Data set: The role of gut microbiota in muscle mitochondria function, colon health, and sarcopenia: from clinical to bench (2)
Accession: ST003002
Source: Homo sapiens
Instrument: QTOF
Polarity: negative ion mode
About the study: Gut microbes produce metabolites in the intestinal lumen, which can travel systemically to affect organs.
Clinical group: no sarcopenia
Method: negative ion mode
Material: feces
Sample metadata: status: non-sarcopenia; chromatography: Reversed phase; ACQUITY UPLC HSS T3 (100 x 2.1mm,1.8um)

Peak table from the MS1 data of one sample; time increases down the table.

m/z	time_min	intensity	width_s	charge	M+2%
281.993	2.80	4.3e2	2	-	-
271.953	2.80	3.0e2	2	-	-
403.900	2.81	3.9e2	3	-	-
159.066	2.81	3.0e2	5	-	-
343.198	2.81	5.0e2	2	-	-
355.103	2.81	4.4e2	3	-	-
514.892	2.82	3.0e2	7	-	-
101.061	2.83	7.2e2	4	-	-
165.020	2.83	5.8e2	9	-	-
281.248	2.83	4.2e2	17	-	-
440.181	2.83	3.6e2	2	-	-
415.017	2.83	3.0e2	5	-	-
223.061	2.84	5.9e2	8	-	-
379.040	2.84	5.7e2	6	-	-
269.913	2.84	4.4e2	12	-	-
119.037	2.84	3.6e2	9	-	-
138.056	2.85	5.9e2	2	-	-
290.152	2.85	4.7e2	4	-	-
243.172	2.85	6.7e2	4	-	-
190.015	2.85	4.8e2	3	-	-
417.015	2.85	3.9e2	4	-	-
203.886	2.85	3.7e2	6	-	-
146.025	2.85	3.5e2	3	-	-
166.866	2.85	2.4e2	3	-	-
165.912	2.87	5.1e2	13	-	-
201.076	2.87	4.9e2	2	-	-
145.862	2.87	4.1e2	10	-	-
393.893	2.87	3.9e2	15	-	-
198.907	2.87	2.8e2	3	-	-
219.978	2.88	1.2e3	15	-	-
261.007	2.88	8.3e2	6	-	-
141.056	2.88	5.1e2	2	-	-
342.130	2.88	4.9e2	2	-	-
225.076	2.88	3.8e2	2	-	-
358.197	2.88	3.5e2	3	-	-
225.928	2.89	6.7e2	14	-	-
141.017	2.89	4.8e2	14	-	-
328.150	2.89	4.6e2	3	-	-
59.015	2.89	4.5e2	13	-	-
369.028	2.90	5.5e2	8	-	-
504.176	2.90	5.3e2	3	-	-
220.847	2.90	3.3e2	9	-	-
1036.992	2.90	2.6e2	7	-	-
209.949	2.91	7.1e2	11	-	-
223.844	2.91	5.9e2	12	-	-
192.958	2.91	5.8e2	15	-	-
201.889	2.91	4.9e2	12	-	-
232.975	2.91	4.6e2	13	-	-
437.155	2.91	4.2e2	3	-	-
123.045	2.92	3.9e2	6	-	-
423.177	2.92	3.7e2	2	-	-
291.988	2.92	3.5e2	15	-	-
259.816	2.93	8.8e2	37	-	-
673.352	2.93	7.7e2	3	-	-
232.119	2.93	6.8e2	2	-	-
222.952	2.93	5.3e2	13	-	-
146.083	2.93	4.6e2	2	-	-
289.071	2.93	4.4e2	2	-	-
451.123	2.94	7.1e2	3	-	-
215.083	2.94	5.3e2	2	-	-
243.897	2.94	4.8e2	5	-	-
201.835	2.95	6.6e2	32	-	-
298.141	2.95	6.7e2	3	-	-
197.903	2.95	4.1e2	12	-	-
130.943	2.95	3.0e2	3	-	-
363.940	2.95	2.9e2	4	-	-
269.082	2.96	1.3e3	4	-	-
357.060	2.96	3.7e2	3	-	-
210.900	2.96	3.5e2	8	-	-
267.066	2.97	1.3e3	6	1	-
319.082	2.97	6.2e2	3	-	-
195.933	2.97	3.9e2	11	-	-
203.832	2.98	3.5e2	12	-	-
214.880	2.99	2.7e2	3	-	-
305.897	3.00	8.8e2	5	-	-
119.037	3.00	2.6e2	4	-	-
243.171	3.00	1.2e3	3	-	-
326.070	3.02	5.5e2	3	-	-
347.917	3.02	5.4e2	2	-	-
265.084	3.02	4.7e2	2	-	-
268.060	3.03	9.0e2	3	-	-
303.032	3.03	7.6e2	2	-	-
160.040	3.03	4.0e2	2	-	-
241.041	3.04	6.1e2	2	-	-
82.071	3.04	5.4e2	2	-	-
175.098	3.04	3.5e2	2	-	-
304.904	3.04	3.2e2	4	-	-
309.909	3.05	1.1e3	5	-	-
345.885	3.05	1.1e3	5	-	-
158.847	3.05	7.0e2	12	-	-
344.182	3.05	6.6e2	3	-	-
489.138	3.05	5.3e2	16	-	-
235.978	3.05	3.8e2	2	-	-
955.969	3.05	3.1e2	31	-	-
485.956	3.05	3.0e2	2	-	-
109.066	3.06	1.3e3	3	-	-
416.020	3.06	1.2e3	3	-	-
300.999	3.06	1.0e3	4	-	-
106.043	3.06	8.6e2	3	-	-
108.022	3.06	7.7e2	6	-	-
